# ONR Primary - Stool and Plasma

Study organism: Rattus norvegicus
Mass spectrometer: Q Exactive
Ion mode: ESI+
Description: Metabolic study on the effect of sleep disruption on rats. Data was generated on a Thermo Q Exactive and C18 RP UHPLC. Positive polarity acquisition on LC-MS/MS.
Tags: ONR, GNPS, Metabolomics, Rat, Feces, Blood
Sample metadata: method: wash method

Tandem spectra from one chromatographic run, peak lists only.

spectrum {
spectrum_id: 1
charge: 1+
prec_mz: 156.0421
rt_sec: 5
* 113.9639/100
* 156.0420/73
* 131.9743/70
* 72.9378/60
* 90.9481/32
* 115.9642/13
* 74.0971/13
* 130.0629/9
* 114.9661/8
* 108.9585/8
* 133.9748/8
* 132.9764/6
* 74.9380/5
* 73.9383/4
* 128.9506/2
}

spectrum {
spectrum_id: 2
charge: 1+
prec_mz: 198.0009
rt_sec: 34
* 174.9848/100
* 198.0008/50
* 142.0240/6
* 169.9752/6
* 174.1045/5
* 133.0358/5
* 86.0102/5
}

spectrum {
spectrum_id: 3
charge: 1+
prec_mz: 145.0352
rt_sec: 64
* 122.0193/100
* 84.9601/13
* 97.0080/10
* 145.0353/4
* 121.9667/4
* 102.9707/3
* 99.0445/3
}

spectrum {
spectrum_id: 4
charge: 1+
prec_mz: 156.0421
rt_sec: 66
* 156.0421/100
* 113.9639/81
* 72.9378/58
* 131.9743/53
* 90.9482/24
* 115.9638/14
* 74.0971/14
* 130.0630/10
* 133.9745/7
* 114.9663/7
* 73.9383/6
* 108.9584/6
* 132.9748/5
* 74.9383/4
}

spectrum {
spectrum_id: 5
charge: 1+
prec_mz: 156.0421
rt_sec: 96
* 156.0420/100
* 113.9639/73
* 131.9742/56
* 72.9377/54
* 90.9482/21
* 74.0969/17
* 115.9645/15
* 130.0629/13
* 114.9663/8
* 133.9745/6
* 74.9380/6
* 108.9588/5
* 132.9764/5
* 91.9485/4
* 56.9656/3
* 128.9508/3
* 55.9352/3
}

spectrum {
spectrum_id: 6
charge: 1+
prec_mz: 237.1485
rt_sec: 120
* 237.1479/100
* 213.9224/22
* 172.9536/9
* 181.0848/7
* 138.9226/6
* 125.9677/6
}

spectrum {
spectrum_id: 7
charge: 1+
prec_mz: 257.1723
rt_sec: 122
* 140.0680/100
* 257.1725/13
* 72.0813/6
* 227.2832/5
* 129.8952/5
* 62.9420/5
* 119.9222/5
}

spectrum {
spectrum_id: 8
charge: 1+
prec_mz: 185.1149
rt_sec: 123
* 185.1148/100
* 84.9602/51
* 163.1144/18
* 162.0073/13
* 79.0217/11
* 93.0371/9
* 95.0163/8
* 102.9706/8
* 143.9962/5
* 163.0023/5
* 102.1301/5
* 67.0898/4
* 61.0111/4
}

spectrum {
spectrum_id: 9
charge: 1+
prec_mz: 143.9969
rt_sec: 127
* 122.0194/100
* 84.9602/47
* 121.9663/28
* 120.0237/14
* 102.9705/14
* 97.0079/10
* 88.0237/9
* 120.9808/7
* 79.0184/6
* 95.0164/5
* 100.1125/5
* 56.9655/3
* 120.9650/3
* 72.0813/2
* 134.0126/2
* 79.0222/2
* 103.9556/2
* 93.0375/2
}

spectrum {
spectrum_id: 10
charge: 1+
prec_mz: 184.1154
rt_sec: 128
* 95.0162/100
* 161.0990/82
* 81.0704/63
* 79.0215/43
* 93.0370/36
* 84.9602/33
* 61.0112/21
* 77.0058/16
* 162.0072/12
* 184.1146/12
* 75.0266/10
* 113.0267/7
* 81.0008/6
* 102.9706/6
* 118.0316/6
* 101.9503/5
* 119.9600/5
* 85.1017/5
* 60.9585/5
* 86.9418/4
* 62.9903/4
* 179.1100/4
* 78.8785/4
* 116.0537/4
* 152.8428/4
* 144.9265/3
}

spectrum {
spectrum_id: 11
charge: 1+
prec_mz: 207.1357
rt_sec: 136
* 207.1358/100
* 84.9603/89
* 115.9643/44
* 143.9966/29
* 102.9708/20
* 133.9748/19
* 125.9865/12
* 165.1133/9
* 120.9810/8
* 184.0016/7
* 94.9354/7
* 146.8582/6
* 78.9269/5
}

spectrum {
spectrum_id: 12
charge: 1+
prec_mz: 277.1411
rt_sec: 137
* 277.1415/100
* 234.0955/25
* 160.9765/24
* 156.9137/24
* 70.0662/22
}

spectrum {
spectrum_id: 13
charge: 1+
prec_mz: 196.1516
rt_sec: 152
* 113.9639/100
* 131.9742/82
* 72.9377/21
* 139.1116/20
* 154.9898/9
* 90.9481/8
* 57.0706/7
* 140.1149/4
* 149.9846/2
* 114.9660/2
* 91.0577/2
}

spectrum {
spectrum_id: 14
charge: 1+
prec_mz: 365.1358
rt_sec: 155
* 203.0520/100
* 185.0419/52
* 365.1382/37
* 203.8840/6
* 118.8568/6
}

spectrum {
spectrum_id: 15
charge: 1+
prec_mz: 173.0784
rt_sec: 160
* 173.0786/100
* 149.9403/17
* 169.0345/13
* 90.9036/9
* 100.1123/8
* 167.0550/7
* 170.0428/4
* 51.9530/4
}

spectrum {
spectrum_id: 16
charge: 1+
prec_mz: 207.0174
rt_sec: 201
* 115.9643/100
* 133.9746/43
* 184.0016/16
* 165.9909/6
* 156.9905/5
* 116.9721/4
* 138.9801/2
* 102.9564/2
* 185.8623/2
}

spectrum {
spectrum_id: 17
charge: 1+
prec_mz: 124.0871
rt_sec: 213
* 124.0870/100
* 83.0607/6
}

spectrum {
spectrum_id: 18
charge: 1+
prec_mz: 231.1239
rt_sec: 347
* 231.1222/100
* 189.1134/53
* 148.0867/23
* 149.0710/19
* 172.0868/19
* 190.0970/9
* 107.0609/7
* 178.1584/5
* 118.9736/5
* 160.8146/5
* 213.1164/4
* 67.0469/4
* 83.9228/4
}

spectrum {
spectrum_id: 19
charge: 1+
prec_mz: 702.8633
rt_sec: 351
* 226.9512/100
* 158.9641/67
* 90.9771/54
* 362.9256/12
* 294.9388/5
* 81.9044/3
}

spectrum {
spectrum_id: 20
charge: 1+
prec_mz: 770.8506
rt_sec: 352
* 226.9514/100
* 158.9641/63
* 90.9771/49
* 362.9257/18
* 505.1783/6
* 235.2682/6
* 415.7894/6
* 217.7684/5
* 52.0778/5
* 70.0295/5
}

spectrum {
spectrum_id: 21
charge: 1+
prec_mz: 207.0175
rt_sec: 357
* 115.9643/100
* 133.9746/48
* 184.0014/15
* 156.9905/8
* 165.9909/6
* 116.9726/5
* 165.1134/4
* 148.0870/3
* 80.9484/2
}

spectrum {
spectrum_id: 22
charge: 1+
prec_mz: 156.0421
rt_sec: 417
* 113.9639/100
* 156.0420/92
* 72.9378/78
* 131.9742/65
* 90.9482/32
* 74.0970/16
* 115.9643/15
* 130.0632/11
* 108.9584/9
* 114.9664/7
* 133.9743/7
* 132.9759/7
* 74.9382/4
* 132.9589/4
* 73.9385/3
* 56.9655/2
* 149.9852/2
* 114.9485/2
* 126.9715/2
}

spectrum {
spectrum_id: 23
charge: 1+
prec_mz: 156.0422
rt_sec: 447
* 113.9639/100
* 72.9378/83
* 156.0420/64
* 131.9743/61
* 90.9482/24
* 115.9642/16
* 74.0971/11
* 130.0632/9
* 114.9665/7
* 73.9382/7
* 132.9764/7
* 133.9748/6
* 108.9585/6
* 74.9382/5
* 56.9654/3
* 92.9485/3
* 132.9593/2
}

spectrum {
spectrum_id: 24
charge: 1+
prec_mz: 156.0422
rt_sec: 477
* 156.0421/100
* 113.9639/90
* 72.9378/76
* 131.9743/49
* 90.9481/25
* 115.9644/15
* 74.0972/15
* 130.0631/11
* 114.9653/9
* 133.9742/7
* 132.9764/7
* 73.9384/6
* 74.9382/5
* 108.9586/4
* 55.9351/2
* 136.8709/2
* 55.0205/2
}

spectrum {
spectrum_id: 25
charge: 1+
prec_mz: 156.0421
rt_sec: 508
* 156.0420/100
* 113.9639/75
* 72.9378/69
* 131.9742/43
* 90.9480/20
* 74.0971/16
* 115.9641/15
* 130.0633/8
* 114.9662/7
* 133.9744/7
* 108.9585/6
* 73.9378/5
* 74.9382/5
* 56.9655/3
* 132.9748/3
* 55.9352/3
* 112.0515/2
* 100.9680/2
* 92.9482/2
}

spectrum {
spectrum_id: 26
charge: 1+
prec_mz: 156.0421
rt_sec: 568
* 156.0420/100
* 113.9639/77
* 72.9377/52
* 131.9742/45
* 90.9482/23
* 74.0970/18
* 115.9642/14
* 130.0630/13
* 114.9662/7
* 133.9748/6
* 74.9382/6
* 55.9352/4
* 108.9589/4
* 128.9512/3
* 73.9381/3
* 132.9766/2
* 107.0711/2
* 56.9654/2
}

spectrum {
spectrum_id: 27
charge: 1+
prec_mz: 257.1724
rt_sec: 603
* 140.0681/100
* 257.1718/25
* 240.2312/6
* 72.0815/5
}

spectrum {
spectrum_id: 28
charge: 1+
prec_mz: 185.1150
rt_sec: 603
* 185.1150/100
* 84.9602/68
* 163.1150/26
* 102.9706/18
* 162.0074/16
* 93.0372/13
* 120.9809/11
* 143.9971/10
* 79.0217/7
* 135.0081/6
* 85.0987/6
* 107.0532/5
* 94.9776/5
* 100.9492/5
* 50.0190/4
}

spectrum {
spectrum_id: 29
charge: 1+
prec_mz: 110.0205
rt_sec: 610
* 87.0046/100
* 96.0098/17
* 67.0549/5
* 77.9993/5
* 72.9379/4
* 81.0704/4
* 68.9434/3
* 86.0070/3
* 97.0100/3
* 88.0048/3
* 67.9356/2
* 55.0550/2
}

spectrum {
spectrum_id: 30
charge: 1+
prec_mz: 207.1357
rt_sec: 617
* 207.1356/100
* 84.9602/78
* 115.9645/36
* 143.9969/27
* 102.9706/20
* 133.9746/16
* 165.1132/8
* 149.0956/7
* 149.0600/7
* 120.9811/6
* 125.9862/5
* 137.8368/5
* 145.1022/5
}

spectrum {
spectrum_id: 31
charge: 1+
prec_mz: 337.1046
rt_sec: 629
* 337.1055/100
* 306.3383/8
* 299.0594/8
* 208.9539/7
* 83.0844/6
* 52.9959/5
}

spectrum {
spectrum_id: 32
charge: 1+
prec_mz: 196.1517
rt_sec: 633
* 113.9639/100
* 131.9743/81
* 139.1117/31
* 72.9378/20
* 57.0707/11
* 154.9902/10
* 140.1149/8
* 90.9481/6
* 149.9848/4
* 91.0579/3
* 173.0005/2
}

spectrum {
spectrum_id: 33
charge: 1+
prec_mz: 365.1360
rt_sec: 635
* 203.0525/100
* 185.0421/59
* 365.1381/46
* 324.8320/9
* 94.1292/9
* 63.9392/8
}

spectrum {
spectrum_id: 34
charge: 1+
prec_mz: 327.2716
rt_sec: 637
* 95.0163/100
* 77.0061/12
* 327.2764/10
* 310.3079/7
* 294.3387/5
* 57.0708/5
* 202.2298/5
* 95.0862/5
}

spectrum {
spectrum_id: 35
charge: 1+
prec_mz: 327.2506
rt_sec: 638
* 95.0163/100
* 327.2469/77
* 77.0059/10
* 118.0321/8
* 113.0263/8
* 304.2101/5
* 89.0598/4
* 171.2208/4
* 57.0706/4
}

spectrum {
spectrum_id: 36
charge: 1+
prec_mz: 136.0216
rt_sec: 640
* 136.0214/100
* 109.0761/3
* 95.0859/3
* 79.0549/2
* 114.1274/2
* 92.1231/2
* 55.9350/2
* 83.9849/1
}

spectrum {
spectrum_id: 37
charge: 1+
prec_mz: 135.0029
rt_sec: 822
* 135.0028/100
* 94.0655/94
* 68.0384/53
* 57.0086/49
}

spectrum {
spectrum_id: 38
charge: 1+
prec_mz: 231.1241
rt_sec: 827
* 231.1228/100
* 189.1131/56
* 148.0866/20
* 172.0869/15
* 149.0708/13
* 190.0972/10
* 107.0608/7
* 207.9142/5
* 130.0009/5
* 104.9344/4
* 113.0592/4
* 81.9473/4
* 78.9875/4
}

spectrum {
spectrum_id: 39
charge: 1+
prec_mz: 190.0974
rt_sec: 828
* 190.0950/100
* 172.0866/38
* 148.0868/29
* 149.0710/24
* 107.0609/16
* 80.9484/14
* 173.0814/9
* 149.1072/9
* 149.0816/9
* 150.1154/8
* 150.1024/7
* 147.0917/6
* 162.1026/6
* 159.9032/6
}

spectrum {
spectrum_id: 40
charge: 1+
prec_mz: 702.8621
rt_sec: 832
* 226.9512/100
* 158.9641/63
* 90.9770/62
* 362.9263/16
* 226.9717/10
* 199.8611/7
* 541.0175/7
* 92.8906/6
* 327.3846/6
* 284.2100/6
* 252.0876/6
* 269.1995/6
* 56.9470/5
* 80.9191/5
* 71.0231/5
* 68.9760/5
}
